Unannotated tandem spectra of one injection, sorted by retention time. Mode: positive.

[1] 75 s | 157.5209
strong (>30%): 137.0002 97.9924 106.9988 146.0053
medium (5-30%): 116.0049 137.9951 147.0008 98.9912 99.9911 136.9632 98.0203 117.9989 138.9924 117.0045 125.0075 116.9784 134.9766 145.9669

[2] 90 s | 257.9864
strong (>30%): 178.9459 134.9560
medium (5-30%): 179.9600 180.9448 196.9549 135.8870 162.9693 181.0803
weak (<5%): 107.9488 197.9688 207.1726 238.0918 199.1336 162.9490 189.1812 143.9757 256.2561 145.1243

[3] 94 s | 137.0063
strong (>30%): 97.9932 106.9982
medium (5-30%): 116.0026 123.9883 96.9435 125.0098 134.9212 99.9849 90.9847 127.0318 69.9949 110.9973 98.9794 98.9962 121.0648 121.0933 114.9958 109.0101

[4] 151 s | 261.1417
strong (>30%): 178.9456 179.9640 180.9447 184.9594 259.1491 175.1295 123.0813 180.9800 201.9688 208.0614 244.9799 134.9165 182.9528 184.0276 228.9134 218.9339 223.0642 183.0448

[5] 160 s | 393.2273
strong (>30%): 149.0245 391.2025 316.9401 316.9897 282.1101 247.1621 359.1873 374.2509 222.0279 167.0391 182.0256 295.9724 247.0776 296.0440
medium (5-30%): 333.0234 389.4412 156.8958 296.8287

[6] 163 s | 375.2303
strong (>30%): 373.1998
medium (5-30%): 297.1377 373.1113 354.9549 314.0381 295.1837 280.0349 190.0965 207.1353 151.0677 330.0413 361.1613 296.1471 299.1412 168.1110 319.6924 155.0863 180.0923

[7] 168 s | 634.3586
strong (>30%): 422.1895 339.1492 325.1362 615.3133 631.3272 632.2975 615.2726 423.1957 616.2806 249.0795 614.2873 552.2990
medium (5-30%): 170.1245 372.1324 630.3559 165.0924 509.1622 171.0812

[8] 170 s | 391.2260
strong (>30%): 359.1820 357.1619 389.1892 277.1416 194.0853 361.1989 193.0831 331.0609 261.1468 275.1233 249.1495 375.2121 259.1293 278.1405 360.1881
medium (5-30%): 276.1268 109.1024 213.1647

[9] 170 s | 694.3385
strong (>30%): 658.3203 313.1763 623.3240 249.0772 691.2679 395.1671 363.1814 153.0971 170.0724 181.0814 288.1590 370.1036 307.1230 558.4237 692.3960 373.0885 185.0182 209.0353

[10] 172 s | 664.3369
strong (>30%): 662.3118 661.3188 644.2964 646.2866
medium (5-30%): 643.3094 645.3051 660.3124 650.3213 611.2671 360.1590 245.1345 422.1896 307.1276 116.0695 594.2604 230.1514 260.1250 395.1632

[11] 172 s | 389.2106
strong (>30%): 359.1848 387.1175 373.1915 374.1993 275.1227 259.1304 214.9859 247.0648 308.9697 361.1920 229.0558 179.0677 107.0863 231.1377 326.2766 221.1134 328.6898 143.1050

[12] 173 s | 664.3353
strong (>30%): 644.2936 662.3106 646.2906 645.2969 661.3287 184.0926 244.1331
medium (5-30%): 643.3146 280.1134 647.3187 308.1202 116.0686 260.1239 642.3079 648.2961 293.1600 660.3129 647.2965

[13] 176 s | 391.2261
strong (>30%): 389.1932 389.2474 275.1229 261.1505 360.1876 277.1371 373.1999 376.2004 335.1782 359.1807 311.1031 234.1123 375.2111 315.1480 362.1918 291.1573 256.0326
medium (5-30%): 319.1477

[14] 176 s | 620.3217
strong (>30%): 602.2755 600.2696 601.2696 604.2792 603.2839
medium (5-30%): 224.0479 244.1283 280.1069 618.2786 599.2856 233.1302 259.1342 271.1280 449.2234 617.3220 199.1097 184.0932 147.0805

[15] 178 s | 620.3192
strong (>30%): 602.2788 600.2713 603.2856 601.2720 604.2790 280.1100
medium (5-30%): 244.1313 224.0463 618.2839 617.2943 184.0944 250.1409 156.0644 225.0499 276.1563 605.2829 271.1263 124.0382

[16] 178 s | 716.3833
strong (>30%): 200.1278 184.0940 700.3162 377.2247 326.1934 238.1007 276.1616 381.1437 308.1876 254.1389 395.1757 361.1875 339.1595 551.2802 714.3392 201.1606 92.9735 136.0779

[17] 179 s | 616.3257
strong (>30%): 602.2831 598.2869
medium (5-30%): 595.3398 600.2822 596.3498 244.1316 224.0447 280.1077 314.1544 603.2794 601.2710 614.3433 599.2885 156.0982 199.0845 174.1153 143.0233 184.0964

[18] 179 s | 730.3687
strong (>30%): 712.3250 245.1169 180.0968 728.3384 377.2340 168.0622 184.0946 116.0682 684.2428 375.2137 237.0179 469.1965 381.1497 520.1869 150.0527 329.0961 529.2562 497.1985

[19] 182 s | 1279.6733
strong (>30%): 628.2998 646.3104 616.2977 634.3110 632.3148 630.2981 648.3077 629.3024 647.3109
medium (5-30%): 618.2972 636.3080 617.2985 635.3118 668.2888 631.2955 633.3171 560.2955 619.2980

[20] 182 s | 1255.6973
strong (>30%): 628.2979 646.3088 648.3089 630.2970 629.3013 647.3124
medium (5-30%): 596.2701 610.3366 560.2983 631.2964 649.3079 477.2612 346.1539 650.3113 561.3018 611.3374 184.0949 344.1561

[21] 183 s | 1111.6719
strong (>30%): 628.2964 646.3102 648.3068 647.3099 629.2999
medium (5-30%): 630.2958 668.2911 631.2931 596.2675 560.2958 649.3080 598.2654 344.1613 597.2690 670.2867 224.0476 561.2976
weak (<5%): 632.2935

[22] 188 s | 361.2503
strong (>30%): 359.2173
medium (5-30%): 285.1202 286.1246 359.1756 331.1682 359.1284
weak (<5%): 199.1277 210.1046 320.1406 300.0746 293.1132 356.9786 239.1245 138.9619 175.0715 278.1329 170.0674 243.1112

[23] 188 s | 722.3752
strong (>30%): 375.2106 393.2160 356.1455 373.2021 377.2276 361.1648 702.3326 116.0698 191.1035 359.2078 522.2375 638.3211 373.1404 244.1301 281.0930 261.1567 417.2112 720.3305

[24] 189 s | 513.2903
strong (>30%): 316.1344 441.2065 359.1292 388.1896 395.1891 431.1155 177.0523 322.1488 337.1003 449.1383 301.8080 357.1067 469.1580 141.9647 366.2017 450.0564 444.2276 511.2097

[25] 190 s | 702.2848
strong (>30%): 666.2784 630.2947 583.2510 337.1421 667.2855 631.2919 668.2755
medium (5-30%): 585.2399 319.1189 699.3134 138.0906 362.2278 359.2208 265.0737 335.1154 178.0946 420.1707 684.3037

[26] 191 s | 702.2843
strong (>30%): 666.2725 420.1735 630.2963 337.1353 700.3572 583.2341 668.2759
medium (5-30%): 667.2750 375.2147 511.1759 154.0869 687.3470 586.2819 631.3021 346.1153 686.3336 311.2478 323.1198

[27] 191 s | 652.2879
strong (>30%): 631.3052 632.3109 630.2982
medium (5-30%): 633.3083 650.3093 282.1060 226.0429 638.3233 649.2998 245.1432 283.1121 116.0685 276.1557 265.1632 264.1506 635.3066 244.1314 634.3128

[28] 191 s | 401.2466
strong (>30%): 353.1545 399.1896 359.1213 247.1282 133.0989 201.1204 382.2566 364.8666 264.1183 357.2276 189.1239 168.0468 178.9485 209.0851 361.1204 136.1239 175.1167 203.1078

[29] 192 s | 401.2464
strong (>30%): 399.1868 149.0929 353.1454 239.1003 324.0633 323.0644 285.2263 360.1326 354.1509 381.6808 227.1316 341.0699 153.0903 179.1429 133.0970 159.1228 137.0589 286.0624

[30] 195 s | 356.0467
strong (>30%): 354.0307 323.0825 354.1193
medium (5-30%): 322.0837 154.0852 321.0847 215.1411 223.0075 141.0246 167.0848 319.2204 227.1399 254.9254 299.1012 216.0718 163.0086 147.1173 150.0174

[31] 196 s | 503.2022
strong (>30%): 421.2534 305.1705 501.1820 205.1166
medium (5-30%): 422.2556 306.1764 403.2395 385.0977 173.0792 193.0816 121.0975 189.0856 405.2442 386.0919 424.2708 223.1294 404.2768 423.2648

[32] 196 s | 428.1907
strong (>30%): 306.1301 353.1123 334.1246 192.1184 93.0694 111.0454 259.1277 348.1218 219.1015 293.0789 383.1158 215.1470 269.1939 145.0617 173.0993 189.1315 195.0605 217.1204

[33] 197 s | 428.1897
strong (>30%): 195.0606 306.1296 353.1093 292.1116 350.9757 212.1605 322.0503 321.0805 385.1179 223.1435 387.1500 329.6611 367.1424 111.1104 284.1393 293.1060 151.0723 314.1433

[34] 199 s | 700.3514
strong (>30%): 682.3092 684.3092 683.3124
medium (5-30%): 685.3057 264.1143 373.1396 654.3084 369.0910 678.2577 679.2637 299.1618 353.1080 138.0571 680.2735 116.0681 375.2154 316.1087 138.0892

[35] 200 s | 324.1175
strong (>30%): 133.0993 290.1266 136.9700 105.0674 322.0795 141.0449 288.1246 121.0976 271.1043 119.0847 169.0780 113.0122 131.0833 167.0581 106.0716 139.0291 156.0643 147.1159

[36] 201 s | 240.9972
strong (>30%): 162.9745 180.9838
medium (5-30%): 198.1826 185.1325 183.0952 162.0154 182.0823 202.0341 162.0534 181.9844 239.1196 220.1078 140.1471 119.0781 165.0901 165.7967 239.1647 201.0762

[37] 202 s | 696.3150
strong (>30%): 682.3118
medium (5-30%): 683.3092 694.2770 280.1284 677.2737 438.1845 374.1399 298.1431 361.2092 606.2770 229.1215 373.1413 277.1384 507.2203 188.1069 228.1525 274.1579 146.8510

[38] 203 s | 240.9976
strong (>30%): 162.9731
medium (5-30%): 180.9837 163.9729 195.1123 239.1399 173.0785 127.0699 199.1052 202.0960 149.1291 226.0765 166.0579 215.1105 146.0054 143.0766 185.1349 207.1036 134.9719

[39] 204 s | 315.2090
strong (>30%): 161.1303 145.1022 147.1143 133.0997 162.9733 299.1674 207.0971 153.0522 189.0902
medium (5-30%): 119.0834 273.1536 247.1335 193.1188 235.1276 129.0697 168.0772 167.0682 125.0585

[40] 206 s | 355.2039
strong (>30%): 277.1771 317.1689 235.1750 207.1408 203.1108 259.1685 301.2103 299.1602 218.0542 229.0351 119.0870 193.0770 320.0715 142.0785 108.0872 276.9823 353.2169 137.9198

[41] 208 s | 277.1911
strong (>30%): 235.1703 221.1167 179.1039 197.0716 257.0798 175.1099 163.1572 159.0773 201.1242
medium (5-30%): 236.1665 171.1463 225.1229 242.0572 236.0812 147.0324 137.0533 192.0441 237.0822

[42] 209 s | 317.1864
strong (>30%): 299.1605 162.9724 315.2238
medium (5-30%): 300.1642 240.9858 301.1750 180.9811 133.1039 282.2485 263.2299 280.2575 149.0584 109.0660 137.0929 163.0346 84.9576 89.1222 129.0517

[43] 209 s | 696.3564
strong (>30%): 294.1422 463.1934 312.1513 384.1837 276.1403 284.1679 610.3024 553.5712 299.1509 220.1071 675.3242 266.1514 312.1111 378.1764 183.0634 302.1442 187.1113 354.0847

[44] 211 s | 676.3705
strong (>30%): 554.2328 662.2477 642.2966 531.2309 401.1455 632.3357 318.1173 385.1950 607.2749 631.3852 632.3007 272.1244 634.2791 97.0668 188.1228 246.0961 308.1157 411.1407

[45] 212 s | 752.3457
strong (>30%): 734.3050 736.3002 750.2990 735.3148 732.3056 708.2941 387.1559
medium (5-30%): 724.2642 385.1834 419.2464 384.1761 134.1108 578.2277 581.1957 737.2772 697.3521 406.1881 182.1090

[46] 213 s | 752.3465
strong (>30%): 734.3046 750.3068 384.1798 735.3045
medium (5-30%): 732.2815 637.2697 436.1488 720.3250 736.3021 737.3014 708.2871 668.2888 721.3374 732.4099 750.3692 710.3193 107.0858 651.2600

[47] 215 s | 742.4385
strong (>30%): 740.3379 352.2288 188.1227 726.3822 287.1530 339.1490 724.3806 509.2711 725.3534 104.0695 697.2987 210.1404 698.3901 231.1739 277.1375 257.1194 740.2450 257.1894

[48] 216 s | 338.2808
strong (>30%): 179.9620 101.9480 259.1246 277.2107 258.2794 303.2442 216.0338 318.1351 162.1468 162.9741 110.9699 297.1784 137.9945 204.0557 225.1646 146.0510 263.1190 336.1030

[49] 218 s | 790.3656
strong (>30%): 776.3819 672.2487 772.3236 401.2371 787.3529 775.4429 237.0758 314.0233 590.2422 162.1264 393.2132 421.1484 121.0953 363.1263 276.1809 340.8446 367.2161 147.1256

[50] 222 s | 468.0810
strong (>30%): 466.0632 387.2497 206.0485 327.2289 452.0317 389.2656 432.0860 430.0869 328.2305 208.0489 387.1555
medium (5-30%): 420.0058 423.1396 290.0694 412.0145 454.0225 388.2525 422.0053

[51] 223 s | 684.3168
strong (>30%): 581.2178 599.2328 600.2420 601.2265 224.0881 582.2344
medium (5-30%): 681.3162 321.1402 385.1488 482.1769 537.2369 664.2628 380.1240 335.1300 668.2921 411.1800 347.1279 386.1317

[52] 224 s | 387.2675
strong (>30%): 327.2298 328.2313
medium (5-30%): 385.1413 385.2429 345.2336 308.9712 342.1195 123.0391 310.1452 350.1111 162.0527 230.9580 106.0729 194.1153 159.0921 200.2383 329.2316 149.9710

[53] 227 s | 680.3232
strong (>30%): 644.3179 339.1494 651.2591 295.1294 662.2594 628.2807 524.2085 321.1372 627.2780 483.2024 599.2316 626.2685 588.2655 395.1829 398.1482 583.2360 277.1149 205.0921

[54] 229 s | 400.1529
strong (>30%): 94.0627 398.1019 199.1108 265.1602 351.1327 91.0624 161.0981 316.1221 263.0901 336.0995 145.1097 358.1377 398.0424 275.0248 330.1458 130.0788 166.0836 187.1470

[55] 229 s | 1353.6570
strong (>30%): 696.2851 680.2930 698.2877 697.2916
medium (5-30%): 700.3385 681.2926 682.2906 699.2885 683.2818
weak (<5%): 701.3456 660.3022 656.3034 697.1094 661.3093

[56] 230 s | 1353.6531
strong (>30%): 696.2866 698.2854 680.2899 697.2875
medium (5-30%): 700.3357 699.2932 681.2917 701.3474 682.2916 683.2951 660.3106
weak (<5%): 661.3169 702.3290 659.3054 610.2699 684.2760 642.2941 611.2778

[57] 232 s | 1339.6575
strong (>30%): 680.2921 682.2901 681.2950
medium (5-30%): 683.2925 608.2712 658.3088
weak (<5%): 684.2944 640.2983 660.3069 610.2661

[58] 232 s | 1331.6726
strong (>30%): 680.2911 658.3086
medium (5-30%): 681.2949 608.2726 659.3088 609.2725 682.2905 660.3104 610.2739 640.2984 641.3015 661.3137 642.2915 628.2944 572.2997
weak (<5%): 662.3056 646.3059 611.2759

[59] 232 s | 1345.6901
strong (>30%): 658.3095 608.2726 682.2902 683.2922 660.3066
medium (5-30%): 659.3141 610.2743 640.3018 681.2931 609.2754 641.3010 661.3101 642.2996 680.2913 684.2942 688.3381 611.2770 643.3005

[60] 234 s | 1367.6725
strong (>30%): 710.3029 712.3002 711.3057
medium (5-30%): 680.2927 713.2993 682.2874 681.2983
weak (<5%): 683.2999 714.3132 658.3011 680.3693

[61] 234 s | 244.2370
strong (>30%): 227.1989 183.1718
medium (5-30%): 226.2139 162.9709 228.2015 164.9689 184.9752 167.0014 109.1010 184.1790 95.0859 206.0938 213.1273 180.1055 179.1745 180.9853 189.1043 140.1422

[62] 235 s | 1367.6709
strong (>30%): 710.2999 712.2998 711.3063
medium (5-30%): 680.2921 713.3057 682.2901 681.3016
weak (<5%): 715.3260 658.2903 659.3195 608.2708 683.2875 714.3099 594.8818 651.2894 670.3180 717.1957 710.5106

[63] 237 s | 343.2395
strong (>30%): 266.2084
medium (5-30%): 121.0998 298.1400 267.2191 105.8907 117.0839 263.2030 159.1149 286.8433 244.2234 227.1911 341.1978 200.1090 108.9352 132.0742 188.9182 185.1674 308.0321

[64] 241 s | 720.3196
strong (>30%): 676.2556 596.2419 716.3500 678.2934 424.4969 530.6584 190.0855 624.2269 677.2632 242.1069 422.1275 577.2269 623.2299 305.1851 339.2524 557.1745 359.9519 425.1245

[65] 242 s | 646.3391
strong (>30%): 628.3000 630.2983 629.3042
medium (5-30%): 631.3033 244.1329 280.1071
weak (<5%): 276.1562 224.0440 299.1620 344.1641 478.2530

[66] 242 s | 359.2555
strong (>30%): 343.2286 123.1122 159.1125 264.1307 277.1944 301.1385 252.1907 278.1661 282.1370 158.9669 347.1648 109.1098 212.9909 339.9492 357.2800 123.0768 156.0078 222.0903

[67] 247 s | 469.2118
strong (>30%): 389.2640 387.2494
medium (5-30%): 390.2648 388.2549 419.9924 265.9678 350.1489 467.1750 265.0468 206.0452 453.9999 353.2094 363.0016 95.0538 97.0983 324.1236 413.1695 199.1586

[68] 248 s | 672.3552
strong (>30%): 654.3159 622.2855 670.3069
medium (5-30%): 655.3146 638.2812 656.3111 382.1334 658.2991 639.2886 292.1049 624.2838 230.1562 657.3121 641.3058 669.2837 380.1464 642.3029 379.1729

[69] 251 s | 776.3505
strong (>30%): 760.2201 762.2127 620.2360 680.2744 321.1454 266.0713 384.0355 681.2679 487.1414 772.3689 553.1171 772.4141 773.4160 485.1651 774.3086 317.1948 478.1534 756.3654

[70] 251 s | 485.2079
strong (>30%): 405.2614 406.2632
medium (5-30%): 387.2513 193.0803 403.2381 343.2235 388.2485 180.0998 483.1294 221.1509 358.8531 442.2279 187.1494 201.0813 482.3493 483.3158 293.0650 392.6522

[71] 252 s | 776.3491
strong (>30%): 756.3528 732.2882 758.3035 734.2714 359.2188 460.1629 679.2719 479.1611 576.2258 760.2863 372.1139 402.0863 720.2517 641.2698 493.1441 696.2424 151.0061 571.2418

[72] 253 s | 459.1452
strong (>30%): 343.2233 344.2262
medium (5-30%): 337.1126 414.1621 379.1996 419.1695 457.2574 355.1216 363.7027 230.0284 201.1573 382.0837 423.1517 424.1572 196.0701 340.9692 428.0872 379.6522

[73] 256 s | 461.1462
strong (>30%): 343.2232
medium (5-30%): 344.2267 345.2278 355.1246 424.0984 398.6541 162.0835 425.1386 423.1524 459.4994
weak (<5%): 199.0686 343.2890 173.1307 370.3031 422.1377 285.2207 373.1619 383.1334

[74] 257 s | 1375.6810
strong (>30%): 735.3057 750.3160 734.2987 662.3163 1175.7350 322.9097 1092.6805 470.1968 747.3188 622.2963 632.8765 1325.8713 658.3373 154.0049 588.1094 1272.7852 736.2944 1365.1694

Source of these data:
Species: Cyanobacteria
Acquired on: maXis
Preparation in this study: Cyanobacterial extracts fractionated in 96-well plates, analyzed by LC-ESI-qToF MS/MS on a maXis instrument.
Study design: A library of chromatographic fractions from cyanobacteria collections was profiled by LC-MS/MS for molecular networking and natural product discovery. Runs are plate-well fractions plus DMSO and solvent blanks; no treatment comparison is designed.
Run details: method: LC-ESI-qToF MS/MS, maXis
Project: Cyanobacteria
Repository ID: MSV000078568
